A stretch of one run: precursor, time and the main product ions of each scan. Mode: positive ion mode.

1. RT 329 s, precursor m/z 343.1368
	105.0322 Th / 34
	106.0328 Th / 7
	123.0751 Th / 5
	126.9518 Th / 5
	131.0570 Th / 4
	131.0843 Th / 4
	139.0645 Th / 5
	163.0731 Th / 100
	164.0771 Th / 16
	169.1206 Th / 6
	195.1688 Th / 4
	199.0598 Th / 5
	203.1366 Th / 4
	224.0689 Th / 5
	231.2109 Th / 4
	251.0423 Th / 4
	273.1655 Th / 4
	291.1614 Th / 4
	300.2140 Th / 4
	309.2128 Th / 4
	310.9458 Th / 4
	321.1389 Th / 4
	323.2301 Th / 4
	327.1200 Th / 5
	327.2710 Th / 4
	341.1613 Th / 4
	341.2484 Th / 4

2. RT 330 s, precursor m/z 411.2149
	99.0429 Th / 81
	109.0986 Th / 68
	111.0816 Th / 65
	112.0729 Th / 68
	119.0827 Th / 71
	121.0652 Th / 77
	123.0795 Th / 74
	137.0578 Th / 81
	173.1283 Th / 68
	177.0879 Th / 65
	197.0146 Th / 65
	201.1494 Th / 84
	202.1545 Th / 74
	209.1596 Th / 65
	229.1116 Th / 68
	241.0323 Th / 68
	243.1125 Th / 74
	244.1382 Th / 71
	252.0482 Th / 74
	267.1341 Th / 71
	305.1186 Th / 68
	323.6663 Th / 94
	325.2025 Th / 77
	375.2050 Th / 74
	377.1987 Th / 77
	393.2277 Th / 77
	409.2524 Th / 100
	409.6949 Th / 68

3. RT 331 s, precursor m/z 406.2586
	93.0713 Th / 8
	121.0346 Th / 12
	133.0813 Th / 8
	137.0624 Th / 9
	141.1117 Th / 11
	183.0772 Th / 9
	193.1630 Th / 9
	201.1456 Th / 45
	202.1530 Th / 9
	217.1180 Th / 9
	227.1255 Th / 56
	228.1300 Th / 26
	245.1349 Th / 41
	246.9889 Th / 8
	274.1069 Th / 12
	277.2065 Th / 8
	295.0826 Th / 10
	310.1575 Th / 8
	314.1654 Th / 8
	317.0652 Th / 9
	327.1919 Th / 8
	357.2480 Th / 9
	359.2273 Th / 8
	371.2419 Th / 100
	372.2378 Th / 33
	373.2528 Th / 11
	403.8287 Th / 10
	404.4442 Th / 10

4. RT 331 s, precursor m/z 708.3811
	101.0533 Th / 5
	107.0825 Th / 5
	133.1042 Th / 5
	147.1188 Th / 5
	148.0825 Th / 5
	153.0936 Th / 5
	170.1149 Th / 5
	173.1283 Th / 5
	245.0773 Th / 6
	247.1152 Th / 6
	261.1724 Th / 5
	267.1081 Th / 7
	268.1228 Th / 5
	273.1686 Th / 5
	285.1793 Th / 5
	319.1858 Th / 6
	323.1371 Th / 5
	365.1327 Th / 100
	366.1358 Th / 14
	369.2710 Th / 5
	395.0078 Th / 5
	397.2197 Th / 5
	449.3013 Th / 5
	485.1836 Th / 5
	491.1225 Th / 5
	566.3796 Th / 6
	673.3929 Th / 7
	705.4432 Th / 10

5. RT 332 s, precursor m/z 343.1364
	91.0568 Th / 5
	105.0318 Th / 31
	106.0327 Th / 8
	113.1002 Th / 4
	115.0517 Th / 5
	125.0953 Th / 4
	144.0960 Th / 6
	149.0470 Th / 4
	149.0859 Th / 5
	153.1256 Th / 5
	163.0741 Th / 100
	164.0779 Th / 18
	169.1102 Th / 5
	171.1147 Th / 4
	180.9957 Th / 5
	189.1078 Th / 5
	193.1179 Th / 7
	194.1101 Th / 5
	195.0411 Th / 6
	211.1310 Th / 5
	279.2360 Th / 4
	291.1928 Th / 22
	301.1549 Th / 5
	307.1013 Th / 5
	307.2756 Th / 5
	309.2059 Th / 7
	327.2374 Th / 6
	341.1641 Th / 4

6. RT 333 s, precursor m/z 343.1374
	105.0322 Th / 78
	105.0656 Th / 6
	111.0837 Th / 7
	127.0370 Th / 6
	139.1076 Th / 6
	163.0736 Th / 100
	163.1805 Th / 7
	164.0724 Th / 15
	165.0851 Th / 8
	166.0860 Th / 7
	193.1179 Th / 11
	209.1481 Th / 7
	241.2269 Th / 6
	271.2227 Th / 4
	281.1396 Th / 7
	291.1886 Th / 5
	309.2373 Th / 6
	318.1779 Th / 6
	324.2604 Th / 6
	326.0134 Th / 7
	332.1120 Th / 6
	341.1252 Th / 9
	341.2307 Th / 6

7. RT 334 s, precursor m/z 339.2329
	105.0330 Th / 6
	163.0729 Th / 3
	195.1160 Th / 3
	201.0028 Th / 3
	279.1495 Th / 3
	299.1652 Th / 4
	337.0555 Th / 3
	337.1027 Th / 100
	337.2373 Th / 7

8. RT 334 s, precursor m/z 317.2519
	91.0536 Th / 7
	95.0814 Th / 7
	104.9108 Th / 7
	105.0312 Th / 40
	123.1132 Th / 8
	124.0829 Th / 7
	125.0951 Th / 8
	125.1304 Th / 10
	137.8363 Th / 7
	147.1112 Th / 7
	149.0584 Th / 100
	150.0602 Th / 32
	151.0656 Th / 7
	155.1424 Th / 9
	156.1119 Th / 7
	161.1322 Th / 7
	175.1530 Th / 10
	178.0862 Th / 7
	179.1397 Th / 9
	203.1791 Th / 7
	235.2406 Th / 7
	245.2243 Th / 21
	246.2271 Th / 11
	263.2337 Th / 16
	279.2319 Th / 11
	281.2464 Th / 29
	299.1671 Th / 10
	317.2493 Th / 7

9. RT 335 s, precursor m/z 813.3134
	91.0549 Th / 60
	118.0717 Th / 65
	119.0849 Th / 56
	143.0848 Th / 60
	147.1139 Th / 60
	169.0956 Th / 79
	183.1139 Th / 72
	189.0896 Th / 56
	221.1116 Th / 56
	237.1496 Th / 95
	308.0671 Th / 63
	311.1920 Th / 56
	337.1042 Th / 100
	390.6967 Th / 67
	400.4875 Th / 65
	433.2615 Th / 77
	489.3176 Th / 63
	531.2011 Th / 84
	633.2853 Th / 79
	693.2956 Th / 91
	760.5417 Th / 60
	770.4762 Th / 67
	809.4109 Th / 58
	810.3973 Th / 79
	810.5042 Th / 88
	811.3303 Th / 74
	811.5255 Th / 100
	811.8042 Th / 70

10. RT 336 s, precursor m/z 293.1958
	95.0445 Th / 14
	105.0697 Th / 41
	109.0646 Th / 15
	109.1020 Th / 14
	111.1151 Th / 14
	117.0757 Th / 14
	120.0850 Th / 14
	121.0674 Th / 16
	121.0993 Th / 15
	135.1190 Th / 15
	138.1002 Th / 14
	151.1094 Th / 100
	152.1105 Th / 34
	155.0728 Th / 14
	161.0955 Th / 14
	163.0763 Th / 17
	171.1120 Th / 14
	182.1073 Th / 15
	199.1103 Th / 18
	201.1098 Th / 49
	203.9762 Th / 18
	209.1135 Th / 15
	227.0548 Th / 16
	247.1514 Th / 19
	275.1968 Th / 16
	276.2017 Th / 19
	277.2107 Th / 15
	291.1898 Th / 16

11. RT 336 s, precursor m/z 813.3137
	105.0662 Th / 44
	107.0475 Th / 44
	115.0495 Th / 42
	129.0656 Th / 83
	132.1083 Th / 46
	133.0974 Th / 50
	134.0993 Th / 42
	142.0722 Th / 42
	153.0714 Th / 50
	155.1199 Th / 52
	157.0972 Th / 65
	167.0850 Th / 48
	169.0919 Th / 46
	172.1200 Th / 77
	181.1012 Th / 48
	192.1255 Th / 50
	197.1345 Th / 42
	251.1780 Th / 100
	270.0666 Th / 52
	341.2206 Th / 48
	513.2379 Th / 60
	514.2523 Th / 42
	522.7850 Th / 50
	557.3397 Th / 44
	573.2617 Th / 79
	694.3033 Th / 42
	733.3688 Th / 62
	781.4585 Th / 73

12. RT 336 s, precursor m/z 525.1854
	105.0697 Th / 71
	156.0995 Th / 82
	157.0840 Th / 65
	175.1011 Th / 71
	187.1508 Th / 79
	209.1337 Th / 68
	213.1086 Th / 65
	222.1594 Th / 85
	231.1232 Th / 71
	251.1944 Th / 79
	259.0689 Th / 68
	263.2005 Th / 71
	277.2660 Th / 71
	281.1195 Th / 76
	291.1943 Th / 71
	304.2024 Th / 65
	324.1600 Th / 82
	365.1335 Th / 85
	366.2018 Th / 68
	370.1961 Th / 85
	371.2258 Th / 68
	373.6546 Th / 76
	383.1724 Th / 79
	420.2246 Th / 68
	429.1317 Th / 71
	471.3505 Th / 100
	523.3280 Th / 91
	523.3625 Th / 85

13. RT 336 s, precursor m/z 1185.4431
	131.0843 Th / 43
	207.1162 Th / 39
	211.1136 Th / 33
	217.1063 Th / 40
	225.1057 Th / 34
	233.1315 Th / 33
	247.1442 Th / 43
	353.2309 Th / 34
	371.1760 Th / 41
	401.2398 Th / 33
	413.2438 Th / 35
	503.2731 Th / 51
	705.3258 Th / 43
	765.3408 Th / 70
	825.3579 Th / 63
	885.3799 Th / 39
	945.4194 Th / 69
	946.4012 Th / 60
	1005.4384 Th / 72
	1007.4244 Th / 45
	1045.4429 Th / 37
	1065.4485 Th / 100
	1066.4507 Th / 40
	1126.4712 Th / 72
	1127.4919 Th / 64
	1181.5587 Th / 47
	1182.5627 Th / 37
	1183.5336 Th / 46

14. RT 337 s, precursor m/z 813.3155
	93.0697 Th / 58
	95.0826 Th / 60
	105.0696 Th / 86
	109.0666 Th / 63
	117.0688 Th / 88
	119.0805 Th / 63
	131.0851 Th / 100
	135.0795 Th / 56
	144.1126 Th / 56
	145.1006 Th / 58
	155.0827 Th / 53
	159.1155 Th / 63
	167.0867 Th / 53
	193.1049 Th / 53
	197.0982 Th / 53
	205.0959 Th / 58
	251.1727 Th / 72
	311.1864 Th / 60
	330.1725 Th / 58
	333.1996 Th / 56
	338.2742 Th / 56
	372.2245 Th / 58
	431.7384 Th / 56
	497.3389 Th / 58
	566.6964 Th / 70
	753.3177 Th / 77
	810.4337 Th / 56
	811.3376 Th / 72

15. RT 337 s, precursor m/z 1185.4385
	131.0825 Th / 86
	145.1072 Th / 44
	199.1087 Th / 59
	204.0869 Th / 41
	213.1221 Th / 50
	235.1466 Th / 44
	366.2207 Th / 50
	503.2736 Th / 41
	504.2774 Th / 47
	603.3592 Th / 62
	705.3254 Th / 45
	706.3358 Th / 53
	765.3570 Th / 100
	826.3765 Th / 42
	827.3716 Th / 58
	885.3858 Th / 41
	886.3951 Th / 52
	945.4097 Th / 71
	946.4052 Th / 80
	1005.4329 Th / 86
	1006.4339 Th / 42
	1007.4437 Th / 62
	1065.4447 Th / 86
	1066.4425 Th / 48
	1066.4852 Th / 91
	1067.4685 Th / 47
	1125.4758 Th / 44
	1182.5416 Th / 61

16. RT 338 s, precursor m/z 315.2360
	94.0693 Th / 5
	98.1052 Th / 5
	105.0309 Th / 35
	106.0307 Th / 9
	109.0998 Th / 6
	111.0774 Th / 7
	123.1126 Th / 5
	132.0809 Th / 6
	140.0814 Th / 6
	141.1249 Th / 13
	149.0576 Th / 100
	150.0584 Th / 15
	155.0851 Th / 6
	158.9992 Th / 5
	171.1146 Th / 6
	173.1230 Th / 5
	175.0958 Th / 8
	177.1379 Th / 6
	208.0338 Th / 6
	216.1844 Th / 6
	227.1928 Th / 5
	243.2111 Th / 5
	248.2120 Th / 5
	256.2286 Th / 6
	269.0840 Th / 6
	279.2327 Th / 17
	280.2320 Th / 8
	313.1581 Th / 15

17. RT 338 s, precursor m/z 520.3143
	104.1051 Th / 34
	105.0325 Th / 45
	105.1125 Th / 16
	117.0891 Th / 41
	121.1002 Th / 16
	124.9968 Th / 49
	149.0203 Th / 26
	150.0584 Th / 18
	163.0731 Th / 100
	164.0758 Th / 34
	167.0616 Th / 16
	184.0721 Th / 84
	221.1108 Th / 38
	222.1292 Th / 17
	233.0829 Th / 16
	245.9370 Th / 18
	303.1872 Th / 17
	309.1708 Th / 18
	313.2216 Th / 16
	323.1424 Th / 16
	402.2360 Th / 17
	475.2328 Th / 17
	483.3108 Th / 17
	498.4796 Th / 18
	502.3297 Th / 18
	507.4886 Th / 18
	509.9905 Th / 18
	517.3217 Th / 24

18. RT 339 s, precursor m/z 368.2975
	99.0765 Th / 8
	105.0334 Th / 8
	106.0855 Th / 8
	139.0770 Th / 9
	147.1115 Th / 7
	151.1100 Th / 8
	164.0731 Th / 8
	179.1401 Th / 7
	183.1391 Th / 7
	189.0842 Th / 7
	196.1048 Th / 7
	225.1088 Th / 12
	227.0518 Th / 7
	247.0920 Th / 8
	249.1436 Th / 8
	265.0703 Th / 8
	267.1574 Th / 8
	293.2175 Th / 7
	298.1712 Th / 8
	307.2635 Th / 42
	308.2696 Th / 11
	311.1316 Th / 9
	316.6618 Th / 7
	325.1631 Th / 7
	327.1919 Th / 7
	351.2584 Th / 12
	353.2721 Th / 9
	366.1366 Th / 100

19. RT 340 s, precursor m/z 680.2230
	133.0974 Th / 7
	149.0543 Th / 4
	177.0957 Th / 4
	197.1318 Th / 4
	207.1374 Th / 5
	209.1538 Th / 4
	213.1580 Th / 4
	229.1477 Th / 4
	261.2206 Th / 4
	265.1038 Th / 4
	296.1697 Th / 4
	319.1716 Th / 4
	337.1015 Th / 58
	338.1029 Th / 11
	339.1127 Th / 6
	347.1999 Th / 4
	351.1180 Th / 14
	365.1327 Th / 100
	366.1366 Th / 25
	367.1398 Th / 7
	422.9148 Th / 4
	433.7073 Th / 4
	463.2860 Th / 4
	623.7568 Th / 5
	673.2435 Th / 4
	677.4302 Th / 4
	677.8840 Th / 4
	678.3787 Th / 5

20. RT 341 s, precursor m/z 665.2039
	137.1276 Th / 7
	143.1001 Th / 8
	145.0642 Th / 8
	169.0715 Th / 7
	230.1088 Th / 7
	237.1191 Th / 8
	239.1501 Th / 8
	249.1653 Th / 7
	307.0665 Th / 7
	331.1272 Th / 8
	337.1014 Th / 41
	338.1067 Th / 19
	351.1177 Th / 100
	352.1185 Th / 26
	365.1293 Th / 10
	381.2329 Th / 7
	403.2855 Th / 7
	431.2059 Th / 8
	446.0580 Th / 9
	450.3471 Th / 7
	458.2911 Th / 7
	539.3013 Th / 7
	583.5798 Th / 8
	617.2394 Th / 7
	636.8944 Th / 8
	643.3683 Th / 9
	647.1611 Th / 7
	663.4071 Th / 14

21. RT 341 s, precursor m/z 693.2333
	113.0960 Th / 10
	147.1140 Th / 10
	149.0591 Th / 14
	167.1022 Th / 10
	178.0919 Th / 10
	199.1131 Th / 11
	216.0998 Th / 11
	217.1561 Th / 11
	283.1533 Th / 10
	293.0541 Th / 10
	348.1600 Th / 10
	351.1180 Th / 67
	352.1248 Th / 17
	365.1337 Th / 100
	366.1357 Th / 20
	372.0768 Th / 11
	377.2231 Th / 11
	379.2727 Th / 10
	381.1281 Th / 13
	391.1410 Th / 10
	396.1823 Th / 10
	494.1630 Th / 10
	507.2510 Th / 11
	597.4211 Th / 11
	617.8521 Th / 10
	639.4257 Th / 10
	651.3861 Th / 10
	691.4932 Th / 13

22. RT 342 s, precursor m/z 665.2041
	109.1020 Th / 7
	113.0960 Th / 6
	128.1171 Th / 6
	135.1235 Th / 7
	145.0977 Th / 6
	151.1124 Th / 6
	152.0842 Th / 9
	163.0789 Th / 9
	206.1257 Th / 6
	209.0820 Th / 7
	243.0646 Th / 6
	247.0421 Th / 6
	263.1296 Th / 6
	309.1953 Th / 6
	337.1009 Th / 100
	338.1082 Th / 26
	339.1053 Th / 9
	351.1187 Th / 95
	352.1208 Th / 49
	353.1284 Th / 9
	365.1357 Th / 7
	395.2879 Th / 7
	453.7203 Th / 6
	490.7261 Th / 6
	616.2717 Th / 6
	650.3514 Th / 6
	662.4796 Th / 6
	663.3840 Th / 8

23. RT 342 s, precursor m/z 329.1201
	91.0530 Th / 9
	98.9756 Th / 4
	105.0322 Th / 25
	111.0795 Th / 5
	119.0462 Th / 26
	135.0796 Th / 6
	141.0881 Th / 4
	149.0276 Th / 5
	149.0578 Th / 100
	150.0674 Th / 4
	163.0726 Th / 47
	164.0758 Th / 7
	165.0806 Th / 4
	172.9897 Th / 4
	243.1173 Th / 5
	245.0648 Th / 4
	257.1588 Th / 4
	261.1042 Th / 4
	262.1340 Th / 4
	278.1507 Th / 4
	281.9102 Th / 5
	309.0625 Th / 4
	309.1289 Th / 4
	310.1640 Th / 5
	313.1197 Th / 4
	313.1830 Th / 4
	327.2710 Th / 5
	327.3177 Th / 4

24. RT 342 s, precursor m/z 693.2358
	110.0739 Th / 8
	134.9756 Th / 6
	141.0928 Th / 6
	163.0700 Th / 6
	171.1121 Th / 11
	187.0802 Th / 6
	189.1143 Th / 7
	205.1534 Th / 6
	263.0974 Th / 6
	273.1762 Th / 7
	317.1113 Th / 6
	329.1836 Th / 6
	348.9989 Th / 8
	351.1193 Th / 75
	352.1224 Th / 22
	365.1346 Th / 100
	366.1322 Th / 32
	367.1312 Th / 11
	376.2108 Th / 6
	381.1087 Th / 6
	406.2815 Th / 6
	417.2629 Th / 6
	442.1908 Th / 7
	453.2376 Th / 6
	457.3143 Th / 6
	484.2994 Th / 6
	593.3171 Th / 6
	691.4133 Th / 7

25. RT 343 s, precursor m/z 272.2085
	90.0536 Th / 56
	93.0626 Th / 4
	95.0832 Th / 19
	97.0985 Th / 8
	98.1072 Th / 4
	109.0994 Th / 33
	110.1024 Th / 8
	111.1172 Th / 5
	113.1307 Th / 8
	123.1150 Th / 16
	127.1131 Th / 4
	139.1452 Th / 4
	140.1120 Th / 4
	149.1295 Th / 8
	163.0737 Th / 5
	165.1628 Th / 17
	166.1628 Th / 4
	175.0695 Th / 4
	176.0943 Th / 5
	181.0999 Th / 4
	183.1716 Th / 100
	184.1727 Th / 20
	185.1765 Th / 5
	193.1906 Th / 4
	237.1833 Th / 6
	254.2070 Th / 20
	255.2105 Th / 5
	270.2691 Th / 6

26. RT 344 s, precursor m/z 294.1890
	91.0549 Th / 44
	107.0454 Th / 47
	112.0360 Th / 82
	120.0371 Th / 51
	130.0755 Th / 51
	143.0858 Th / 44
	151.1096 Th / 51
	153.0919 Th / 58
	155.0010 Th / 47
	155.1061 Th / 44
	188.1176 Th / 51
	190.9917 Th / 44
	194.1269 Th / 44
	194.1618 Th / 47
	195.1345 Th / 82
	197.1206 Th / 56
	209.1451 Th / 51
	219.2118 Th / 60
	240.1226 Th / 53
	241.1465 Th / 49
	248.1244 Th / 56
	249.2154 Th / 49
	274.1694 Th / 49
	275.0787 Th / 64
	275.1949 Th / 73
	283.1934 Th / 56
	292.1936 Th / 100
	292.2354 Th / 51

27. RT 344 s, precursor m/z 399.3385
	296.2922 Th / 100
	297.2953 Th / 23
	298.2983 Th / 5

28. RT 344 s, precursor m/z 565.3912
	111.1088 Th / 8
	112.0350 Th / 7
	125.0971 Th / 8
	138.1025 Th / 8
	143.0858 Th / 7
	144.0482 Th / 7
	193.1160 Th / 7
	221.1470 Th / 8
	225.1147 Th / 7
	234.1069 Th / 8
	235.1454 Th / 8
	250.1296 Th / 10
	259.1489 Th / 7
	272.2185 Th / 17
	272.2502 Th / 7
	294.2006 Th / 100
	295.2004 Th / 25
	305.1671 Th / 7
	337.1094 Th / 15
	345.1911 Th / 8
	387.3009 Th / 8
	437.2711 Th / 8
	453.2205 Th / 9
	480.2519 Th / 8
	484.3946 Th / 8
	562.2139 Th / 8
	563.3103 Th / 9
	563.3481 Th / 20

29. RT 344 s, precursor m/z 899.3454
	95.0844 Th / 59
	109.0936 Th / 49
	131.0797 Th / 47
	153.0567 Th / 51
	154.0964 Th / 47
	157.0966 Th / 94
	185.1327 Th / 55
	195.1104 Th / 49
	208.1257 Th / 65
	221.1301 Th / 71
	223.1370 Th / 53
	235.1423 Th / 51
	277.1907 Th / 77
	277.9815 Th / 57
	295.2090 Th / 75
	337.2218 Th / 55
	458.2585 Th / 59
	518.2780 Th / 59
	589.7820 Th / 49
	625.2891 Th / 73
	631.2571 Th / 51
	659.2965 Th / 100
	677.2524 Th / 53
	779.3379 Th / 67
	809.8057 Th / 53
	820.4009 Th / 84
	866.5575 Th / 49
	895.4464 Th / 57

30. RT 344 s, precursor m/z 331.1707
	97.0526 Th / 5
	105.0324 Th / 31
	122.0274 Th / 6
	135.1119 Th / 4
	136.9344 Th / 4
	149.0575 Th / 100
	150.0597 Th / 12
	155.1000 Th / 5
	177.0586 Th / 4
	188.0931 Th / 4
	193.1193 Th / 4
	196.9922 Th / 4
	217.1971 Th / 4
	220.0898 Th / 5
	228.1255 Th / 4
	255.2176 Th / 4
	257.1938 Th / 4
	272.2141 Th / 8
	276.1845 Th / 4
	289.1438 Th / 4
	291.1735 Th / 4
	294.2053 Th / 3
	313.2674 Th / 5
	314.2358 Th / 4

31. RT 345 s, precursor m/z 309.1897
	119.0827 Th / 7
	123.0444 Th / 6
	125.0903 Th / 6
	129.0663 Th / 7
	151.1491 Th / 7
	155.1012 Th / 6
	161.0540 Th / 6
	165.0933 Th / 6
	169.1154 Th / 6
	192.1393 Th / 6
	193.0498 Th / 6
	193.1202 Th / 100
	194.1223 Th / 12
	201.1084 Th / 10
	203.0913 Th / 7
	209.1164 Th / 7
	211.0616 Th / 6
	219.1359 Th / 5
	219.1786 Th / 5
	227.1807 Th / 8
	237.2232 Th / 5
	249.1402 Th / 5
	254.8748 Th / 6
	273.1795 Th / 5
	275.1903 Th / 5
	280.1870 Th / 5
	291.1901 Th / 21
	294.2108 Th / 6

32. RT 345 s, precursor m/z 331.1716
	97.0996 Th / 4
	105.0319 Th / 37
	109.0999 Th / 8
	111.1173 Th / 5
	123.1148 Th / 4
	127.0930 Th / 5
	134.1016 Th / 4
	149.0582 Th / 100
	149.1830 Th / 4
	150.0631 Th / 16
	158.1080 Th / 4
	162.9824 Th / 4
	163.1398 Th / 5
	169.1206 Th / 5
	206.1114 Th / 3
	225.1147 Th / 4
	239.1347 Th / 4
	258.2472 Th / 3
	266.9879 Th / 4
	272.2241 Th / 4
	279.2227 Th / 5
	295.1783 Th / 4
	301.2173 Th / 4
	308.1440 Th / 4
	309.1429 Th / 4
	313.1936 Th / 5
	313.2745 Th / 3
	315.1988 Th / 3

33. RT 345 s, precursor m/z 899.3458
	95.0845 Th / 69
	103.0497 Th / 69
	121.0565 Th / 66
	121.1001 Th / 63
	127.1087 Th / 66
	146.1085 Th / 71
	181.0961 Th / 100
	193.0990 Th / 69
	205.0908 Th / 69
	207.1173 Th / 71
	220.1282 Th / 66
	221.1326 Th / 63
	228.1556 Th / 63
	235.1437 Th / 71
	260.1549 Th / 74
	277.1994 Th / 63
	278.1855 Th / 63
	307.1571 Th / 63
	309.1779 Th / 63
	369.2213 Th / 69
	419.2177 Th / 97
	455.0722 Th / 74
	539.2645 Th / 80
	637.3159 Th / 66
	719.3297 Th / 91
	731.4373 Th / 66
	895.4454 Th / 80
	897.4572 Th / 66

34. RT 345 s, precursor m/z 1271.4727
	147.0802 Th / 36
	189.1252 Th / 36
	210.0980 Th / 36
	244.1289 Th / 37
	251.1274 Th / 42
	291.1648 Th / 37
	338.2195 Th / 39
	397.2000 Th / 41
	409.2564 Th / 66
	469.2686 Th / 62
	529.2942 Th / 62
	530.3024 Th / 41
	567.3074 Th / 39
	619.3405 Th / 37
	851.3691 Th / 70
	911.4061 Th / 39
	971.4252 Th / 61
	1031.4391 Th / 66
	1032.4432 Th / 77
	1091.4719 Th / 62
	1092.4469 Th / 67
	1151.4932 Th / 100
	1152.4854 Th / 47
	1211.5081 Th / 64
	1212.4886 Th / 66
	1212.5471 Th / 67
	1266.5789 Th / 39
	1267.5728 Th / 67

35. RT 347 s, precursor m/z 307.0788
	105.0322 Th / 15
	107.0845 Th / 10
	109.0288 Th / 12
	111.0481 Th / 5
	135.0800 Th / 12
	147.0826 Th / 5
	149.0542 Th / 6
	151.1124 Th / 7
	153.0896 Th / 29
	163.0733 Th / 71
	164.0747 Th / 11
	165.0899 Th / 17
	166.0926 Th / 4
	171.0992 Th / 7
	179.1041 Th / 8
	181.1106 Th / 4
	193.1189 Th / 8
	206.1570 Th / 4
	245.1870 Th / 12
	255.1707 Th / 7
	261.1948 Th / 5
	262.1275 Th / 5
	263.1982 Th / 24
	273.1779 Th / 6
	274.1801 Th / 5
	291.1926 Th / 100
	292.1971 Th / 19
	305.2100 Th / 5

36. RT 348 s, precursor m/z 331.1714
	105.0322 Th / 35
	137.0950 Th / 4
	139.1090 Th / 4
	141.1234 Th / 4
	149.0572 Th / 100
	150.0614 Th / 5
	151.0928 Th / 4
	151.1099 Th / 4
	183.1013 Th / 4
	191.0055 Th / 5
	249.2184 Th / 4
	251.0423 Th / 4
	255.2367 Th / 4
	269.1753 Th / 4
	277.2118 Th / 6
	295.2363 Th / 4
	309.1398 Th / 4
	311.1876 Th / 4
	313.1231 Th / 4
	315.1069 Th / 4

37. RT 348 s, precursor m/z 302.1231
	105.0329 Th / 23
	106.0358 Th / 4
	157.0523 Th / 3
	163.0740 Th / 100
	164.0779 Th / 13
	241.1095 Th / 3
	289.0381 Th / 3

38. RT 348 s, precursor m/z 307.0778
	99.0409 Th / 15
	105.0310 Th / 14
	111.0418 Th / 16
	122.1044 Th / 17
	123.0751 Th / 16
	129.0550 Th / 16
	137.1300 Th / 15
	139.0035 Th / 17
	149.1271 Th / 15
	151.0782 Th / 14
	153.0880 Th / 23
	154.0076 Th / 15
	156.9751 Th / 15
	160.1068 Th / 17
	161.1348 Th / 16
	163.0735 Th / 100
	164.0731 Th / 16
	165.0896 Th / 26
	175.1169 Th / 15
	185.0895 Th / 15
	201.1071 Th / 24
	205.1221 Th / 16
	215.0314 Th / 23
	219.0794 Th / 15
	233.0678 Th / 16
	246.1148 Th / 16
	291.1939 Th / 59
	292.1947 Th / 23

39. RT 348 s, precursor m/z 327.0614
	98.9835 Th / 40
	118.9244 Th / 40
	121.0631 Th / 44
	127.1057 Th / 44
	138.9895 Th / 40
	145.0690 Th / 46
	150.1340 Th / 42
	163.0687 Th / 50
	165.0933 Th / 44
	177.1169 Th / 42
	194.9939 Th / 38
	215.0256 Th / 46
	219.2089 Th / 40
	221.1855 Th / 42
	228.0866 Th / 42
	233.0344 Th / 62
	241.1898 Th / 50
	243.0584 Th / 48
	245.0674 Th / 44
	248.2121 Th / 60
	249.0397 Th / 50
	253.1384 Th / 40
	261.2463 Th / 44
	285.2843 Th / 100
	289.1474 Th / 40
	300.1658 Th / 50
	307.2198 Th / 42
	318.0006 Th / 46

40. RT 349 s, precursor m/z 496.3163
	104.1069 Th / 88
	105.0289 Th / 36
	123.1126 Th / 26
	124.9972 Th / 48
	184.0737 Th / 100
	185.0775 Th / 28
	185.1382 Th / 27
	222.1535 Th / 30
	229.1417 Th / 26
	237.0334 Th / 27
	240.1843 Th / 31
	246.9671 Th / 26
	259.2130 Th / 32
	313.1655 Th / 27
	320.1599 Th / 27
	321.2814 Th / 33
	345.2060 Th / 28
	347.0295 Th / 31
	367.1080 Th / 31
	446.0539 Th / 30
	447.3102 Th / 28
	458.2587 Th / 27
	471.1460 Th / 28
	477.2947 Th / 32
	478.3325 Th / 40
	479.3497 Th / 30
	493.3203 Th / 28
	494.3265 Th / 28

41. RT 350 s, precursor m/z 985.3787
	90.0711 Th / 46
	99.0409 Th / 43
	107.0866 Th / 41
	131.0820 Th / 41
	145.0977 Th / 45
	181.0989 Th / 80
	187.1047 Th / 48
	193.0988 Th / 52
	195.1355 Th / 45
	207.1108 Th / 55
	218.1035 Th / 43
	221.1323 Th / 43
	226.1301 Th / 61
	236.1404 Th / 45
	241.1682 Th / 43
	249.1245 Th / 41
	335.1624 Th / 46
	361.2160 Th / 41
	363.2330 Th / 59
	403.2257 Th / 46
	513.2375 Th / 50
	671.4473 Th / 100
	685.3235 Th / 79
	686.3203 Th / 52
	745.3265 Th / 45
	800.8577 Th / 46
	906.7767 Th / 45
	981.4778 Th / 45

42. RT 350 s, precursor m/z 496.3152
	98.9827 Th / 24
	104.1047 Th / 66
	105.0289 Th / 23
	107.0805 Th / 28
	121.0969 Th / 22
	124.9980 Th / 23
	135.0472 Th / 26
	161.0970 Th / 22
	184.0705 Th / 100
	185.0827 Th / 22
	228.1196 Th / 26
	229.0695 Th / 23
	239.1993 Th / 24
	261.0632 Th / 28
	262.1002 Th / 23
	285.2616 Th / 22
	317.2458 Th / 26
	342.2167 Th / 24
	343.6673 Th / 25
	346.0154 Th / 24
	423.1602 Th / 33
	459.3093 Th / 41
	475.3283 Th / 23
	477.3177 Th / 36
	478.3313 Th / 58
	481.3488 Th / 23
	490.1942 Th / 26
	494.3030 Th / 37

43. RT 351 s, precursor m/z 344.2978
	105.0322 Th / 56
	106.0361 Th / 5
	106.0870 Th / 4
	163.0742 Th / 100
	164.0744 Th / 15
	165.0800 Th / 4
	169.1232 Th / 8
	172.1513 Th / 4
	179.1095 Th / 5
	183.1391 Th / 5
	188.9913 Th / 4
	193.1189 Th / 4
	193.1686 Th / 4
	227.0129 Th / 4
	228.1286 Th / 4
	237.1466 Th / 5
	249.1527 Th / 4
	251.1589 Th / 5
	260.0266 Th / 4
	267.2154 Th / 4
	283.2643 Th / 15
	284.2640 Th / 12
	289.1802 Th / 4
	301.6695 Th / 5
	323.6556 Th / 6
	323.6806 Th / 5
	336.1714 Th / 5
	342.3491 Th / 3

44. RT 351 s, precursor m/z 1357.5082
	107.0517 Th / 23
	121.0609 Th / 21
	145.1025 Th / 22
	209.1280 Th / 20
	234.1344 Th / 21
	249.1716 Th / 20
	271.1689 Th / 25
	293.1834 Th / 22
	343.1847 Th / 20
	375.2205 Th / 22
	796.4022 Th / 22
	1049.3810 Th / 23
	1117.4879 Th / 21
	1119.4700 Th / 24
	1177.5068 Th / 41
	1177.8818 Th / 21
	1178.5048 Th / 24
	1178.5240 Th / 21
	1181.5490 Th / 24
	1237.5215 Th / 48
	1238.5238 Th / 66
	1239.5345 Th / 29
	1297.5538 Th / 100
	1298.5494 Th / 35
	1299.5416 Th / 31
	1300.5492 Th / 25
	1337.8225 Th / 21
	1354.6195 Th / 34

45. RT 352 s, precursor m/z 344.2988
	95.0825 Th / 3
	105.0324 Th / 43
	106.0357 Th / 7
	106.0843 Th / 5
	113.0600 Th / 4
	133.0996 Th / 4
	163.0735 Th / 100
	164.0750 Th / 17
	165.0792 Th / 4
	169.1154 Th / 3
	175.0406 Th / 4
	181.0518 Th / 4
	190.9615 Th / 4
	197.0285 Th / 4
	197.1485 Th / 4
	219.0499 Th / 4
	219.0734 Th / 4
	240.2292 Th / 3
	251.0958 Th / 4
	255.1160 Th / 3
	283.2611 Th / 9
	286.2899 Th / 3
	305.8969 Th / 4
	309.1990 Th / 4
	315.1140 Th / 3
	322.6726 Th / 4
	325.0842 Th / 4
	326.1892 Th / 3

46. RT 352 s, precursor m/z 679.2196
	105.0697 Th / 5
	243.0973 Th / 3
	265.1134 Th / 3
	292.8532 Th / 3
	337.1028 Th / 37
	338.1046 Th / 20
	339.1040 Th / 5
	365.1331 Th / 100
	365.2589 Th / 3
	366.1371 Th / 31
	367.1399 Th / 6
	451.3179 Th / 4
	507.3718 Th / 3
	677.4091 Th / 4

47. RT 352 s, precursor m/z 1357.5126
	145.0929 Th / 31
	170.1044 Th / 31
	230.0967 Th / 29
	233.1436 Th / 31
	242.1324 Th / 29
	248.1150 Th / 28
	337.1855 Th / 27
	394.2613 Th / 31
	411.2160 Th / 27
	426.2371 Th / 27
	451.2292 Th / 27
	878.3966 Th / 32
	891.4672 Th / 28
	937.4101 Th / 41
	1177.4832 Th / 32
	1178.5110 Th / 28
	1179.5220 Th / 36
	1237.5349 Th / 80
	1238.5405 Th / 67
	1297.5463 Th / 100
	1298.5450 Th / 33
	1298.5665 Th / 31
	1299.5430 Th / 49
	1352.6338 Th / 32
	1353.5989 Th / 55
	1354.6302 Th / 46
	1355.5073 Th / 38
	1355.6335 Th / 29

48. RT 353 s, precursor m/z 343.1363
	105.0321 Th / 61
	106.0337 Th / 3
	163.0741 Th / 100
	164.0764 Th / 11
	201.1522 Th / 3
	268.3279 Th / 3
	341.1140 Th / 3
	341.2242 Th / 3

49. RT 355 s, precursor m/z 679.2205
	337.1028 Th / 100
	338.1057 Th / 21
	339.1060 Th / 5
	353.2047 Th / 4
	365.1338 Th / 92
	366.1373 Th / 26
	676.4269 Th / 3
	677.3332 Th / 3

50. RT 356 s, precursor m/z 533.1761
	105.0323 Th / 15
	163.0735 Th / 14
	359.0764 Th / 4
	362.1259 Th / 100
	362.6909 Th / 4
	363.1276 Th / 18
	364.1211 Th / 4
	381.0968 Th / 5
	399.1107 Th / 3
	503.1363 Th / 34
	504.1380 Th / 14
	513.3813 Th / 3
	521.1381 Th / 4
	531.3654 Th / 5

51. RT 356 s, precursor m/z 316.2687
	105.0332 Th / 43
	106.0831 Th / 13
	118.9981 Th / 4
	140.0720 Th / 5
	149.0580 Th / 100
	150.0616 Th / 9
	173.0838 Th / 6
	177.0910 Th / 4
	179.0030 Th / 5
	209.0675 Th / 4
	255.2292 Th / 7
	308.9016 Th / 5

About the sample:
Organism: Homo sapiens
MS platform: maXis
Preparation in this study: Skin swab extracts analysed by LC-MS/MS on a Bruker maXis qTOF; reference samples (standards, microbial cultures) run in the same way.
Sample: material: skin swab
Data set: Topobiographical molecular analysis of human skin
